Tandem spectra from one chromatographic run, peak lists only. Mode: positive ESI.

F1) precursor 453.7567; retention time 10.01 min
86.100:169|122.966:44|122.973:74|125.001:203|163.021:68|170.988:70|184.071:1000|199.006:94|
201.031:76|203.040:152|204.972:77|227.016:121|228.983:61|240.099:41|241.032:42|249.032:63|
269.082:176|283.098:68|296.108:69|308.099:94|383.161:131|444.762:113

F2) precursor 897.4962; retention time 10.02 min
184.074:185|283.017:187|619.466:240|637.479:75|792.563:43|792.593:49|810.593:47|879.490:1000|
897.509:549

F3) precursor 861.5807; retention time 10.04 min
184.074:615|665.508:43|678.540:68|689.505:728|690.499:99|690.530:101|691.530:54|790.503:57|
802.483:59|813.498:678|814.506:193|815.502:75|832.586:1000|833.594:238|843.613:42|848.566:79|
849.564:42|849.595:59|850.590:288|851.593:85|861.582:565

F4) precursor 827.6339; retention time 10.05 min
184.073:774|185.077:142|809.584:1000|810.581:48

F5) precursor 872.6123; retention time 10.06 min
689.509:923|813.501:1000

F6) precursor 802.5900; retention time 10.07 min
184.073:933|784.581:1000|785.570:43|802.593:247

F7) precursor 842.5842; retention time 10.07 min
184.073:1000|754.500:98|806.565:73|808.582:475|824.578:461|842.585:338

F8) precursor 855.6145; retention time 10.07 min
184.073:1000|185.076:157|837.602:76

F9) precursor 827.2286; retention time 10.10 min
184.073:837|185.077:160|808.586:260|809.585:1000

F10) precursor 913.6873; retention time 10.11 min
184.074:250|808.584:1000|826.595:243

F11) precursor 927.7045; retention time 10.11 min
184.073:200|808.578:1000|826.590:290

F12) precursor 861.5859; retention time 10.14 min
184.073:528|185.077:63|601.524:85|665.511:186|666.503:147|678.527:64|678.566:69|689.511:518|
690.534:88|691.501:89|789.508:207|790.495:121|802.482:73|802.526:218|813.500:795|814.502:276|
815.505:235|832.577:647|833.582:129|843.596:143|848.566:352|849.560:218|849.590:172|850.570:134|
850.600:171|850.647:72|851.596:64|861.597:1000

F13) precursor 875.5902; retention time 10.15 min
691.522:70|692.525:435|815.511:48|816.517:444|875.591:1000

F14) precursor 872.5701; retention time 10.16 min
689.508:541|813.499:662|872.573:1000

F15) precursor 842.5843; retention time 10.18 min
184.073:1000|714.466:122|806.566:55|808.583:403|824.578:519|842.588:508

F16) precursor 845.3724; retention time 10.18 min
184.073:1000|185.078:158|186.079:52|647.512:43|662.479:48|665.501:67|677.362:53|681.513:48|
717.475:83|737.454:40|786.472:52|789.511:102|808.574:96|808.610:81|809.576:70|810.950:42|
811.594:348|812.076:48|824.581:48|826.582:70|826.612:64|827.582:498|827.635:68|842.594:79|
845.382:100

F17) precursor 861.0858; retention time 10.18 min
184.072:484|601.511:245|665.499:565|666.514:365|670.497:151|677.535:238|678.544:217|678.577:174|
689.505:361|690.508:328|789.484:211|789.510:503|790.473:164|801.528:189|802.502:342|802.547:495|
813.517:463|814.498:594|815.505:261|832.586:216|843.600:193|848.560:478|848.593:570|849.578:1000|
850.541:182|850.571:243|853.564:182|861.080:269

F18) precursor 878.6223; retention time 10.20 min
184.073:347|695.502:494|819.499:309|860.608:1000

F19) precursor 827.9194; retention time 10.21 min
184.073:1000|185.077:225|809.584:963|810.588:441

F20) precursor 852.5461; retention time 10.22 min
184.074:312|185.076:39|669.485:645|793.477:383|834.593:622|852.555:1000

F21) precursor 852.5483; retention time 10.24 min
184.073:549|185.076:94|669.484:379|793.476:215|834.590:1000

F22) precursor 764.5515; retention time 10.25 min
184.073:117|295.262:48|623.498:1000

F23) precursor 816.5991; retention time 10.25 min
184.073:411|633.448:124|757.436:99|798.596:1000|816.602:202

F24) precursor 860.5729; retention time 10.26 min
184.073:202|355.077:44|413.266:47|619.471:45|665.503:440|677.541:670|689.511:286|690.515:80|
743.463:55|776.511:50|789.476:103|789.502:332|790.490:82|801.476:52|801.531:789|802.535:121|
804.222:60|813.503:430|814.514:118|832.564:95|842.600:41|848.569:1000|849.573:188|856.622:51

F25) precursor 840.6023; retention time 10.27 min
184.074:422|822.599:1000|840.606:275

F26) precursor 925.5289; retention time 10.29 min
283.020:161|647.497:270|665.505:42|907.529:1000|925.537:316

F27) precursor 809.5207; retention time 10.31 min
184.074:1000|185.076:214|186.077:87

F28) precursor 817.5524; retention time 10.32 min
184.074:507|645.483:409|646.490:67|769.475:302|770.503:42|806.566:1000|807.568:201|817.547:104

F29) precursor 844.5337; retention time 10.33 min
124.999:23|184.073:532|185.074:46|502.332:27|506.361:38|524.311:35|690.376:23|785.442:111|
785.480:26|806.567:151|808.581:23|810.584:71|810.606:29|826.597:114|844.539:1000

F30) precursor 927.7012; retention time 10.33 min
184.074:225|649.504:45|808.582:1000|809.575:54|826.593:550|909.537:295

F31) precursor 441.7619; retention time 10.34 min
67.059:41|86.098:88|95.084:49|116.141:61|122.975:153|124.998:233|163.007:48|166.061:113|
172.988:149|176.993:50|177.025:100|184.074:1000|185.007:51|201.018:71|203.008:72|211.025:73|
215.004:74|215.035:92|217.058:56|219.001:56|229.058:209|231.062:76|240.097:58|245.077:148|
256.032:40|272.993:62|415.167:77|432.766:78

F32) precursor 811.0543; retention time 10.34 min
184.072:1000|185.077:174|186.076:61|631.462:51|645.467:77|645.488:83|646.463:43|756.449:83|
770.470:61|792.525:82|792.587:281|793.584:615|806.574:132|807.532:57|807.577:83

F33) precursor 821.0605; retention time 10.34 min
184.073:1000|185.075:91|631.472:264|645.482:163|665.490:186|665.519:68|665.542:47|666.520:196|
755.479:61|756.444:40|769.485:41|779.099:41|789.499:239|790.491:192|790.514:135|791.543:41|
792.546:315|793.542:98|793.578:85|794.495:52|808.553:78|814.481:58|814.533:458|815.534:222|
816.925:42|821.052:174

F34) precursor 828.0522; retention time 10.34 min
184.074:1000|185.077:164|645.484:311|769.475:204|806.561:54|807.571:54|809.588:856|810.591:888

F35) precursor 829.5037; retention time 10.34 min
184.074:364|185.076:111|186.078:65|645.485:106|646.489:650|770.480:460|811.596:1000

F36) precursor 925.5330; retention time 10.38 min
283.019:160|647.499:267|907.531:1000|925.539:359

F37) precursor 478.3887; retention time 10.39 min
88.114:1000|149.025:59|419.259:126

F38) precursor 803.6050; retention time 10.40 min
146.983:58|184.074:195|598.489:74|619.467:168|620.474:1000|621.481:87|743.462:67|744.463:815|
745.476:71

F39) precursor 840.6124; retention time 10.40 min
184.073:429|822.601:1000|840.613:258

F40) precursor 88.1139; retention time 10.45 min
53.007:260|53.045:104|54.036:175|55.056:395|55.065:159|56.003:71|56.053:689|56.081:71|
60.050:147|67.992:118|70.068:936|72.043:81|72.052:121|73.060:122|88.114:1000

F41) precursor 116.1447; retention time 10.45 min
58.068:281|72.083:116|74.099:1000|116.145:902

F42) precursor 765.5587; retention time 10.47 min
125.001:42|184.072:1000|185.074:88|306.280:60|307.267:55|540.467:43|540.489:54|541.483:125|
624.501:93|645.481:142|646.494:190|664.463:144|665.462:106|701.556:180|702.544:83|702.577:99|
723.532:182|723.574:59|724.537:265|765.563:434

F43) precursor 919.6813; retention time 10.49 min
184.073:245|806.561:408|832.578:1000

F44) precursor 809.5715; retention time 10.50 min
184.074:654|185.076:205|186.078:131|809.576:1000

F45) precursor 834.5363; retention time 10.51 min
184.073:1000|185.076:236|186.077:83|478.331:241|496.229:50|550.327:269|623.506:43

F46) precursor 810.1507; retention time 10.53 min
184.074:1000|185.077:400|186.078:313|187.081:66

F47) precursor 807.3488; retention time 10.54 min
125.001:58|184.073:1000|185.076:324

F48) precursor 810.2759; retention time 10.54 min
184.074:1000|185.076:373|186.078:310|187.080:73|807.577:45

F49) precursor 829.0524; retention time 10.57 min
146.982:70|623.504:69|624.505:95|645.486:756|646.490:1000|769.476:480|770.481:831

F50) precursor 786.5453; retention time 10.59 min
124.999:30|146.983:38|184.073:579|185.077:37|369.361:27|570.382:36|583.470:161|603.459:31|
603.485:30|623.496:56|645.486:173|646.473:51|707.474:104|727.463:207|727.515:25|744.549:459|
745.452:28|745.563:54|766.539:495|767.501:30|767.527:51|768.542:45|769.470:128|769.509:30|
769.539:24|770.482:34|786.539:1000

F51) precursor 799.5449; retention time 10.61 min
146.982:20|184.076:76|413.193:29|431.209:53|583.465:34|584.468:26|647.495:59|648.507:79|
649.499:43|707.470:16|708.478:50|709.493:24|744.544:22|744.588:25|745.479:17|766.528:110|
767.505:41|767.548:90|768.517:45|768.561:54|771.553:17|772.495:23|773.470:39|781.528:48|
792.564:21|795.513:16|797.096:14|799.542:1000

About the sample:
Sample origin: Homo sapiens
Instrument: Q-Tof Premier
Study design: Serum metabolomics of human samples analysed by LC-MS on a Q-Tof Premier.
Method: Q-Tof Premier
Material: serum
Study: serum metabolomics
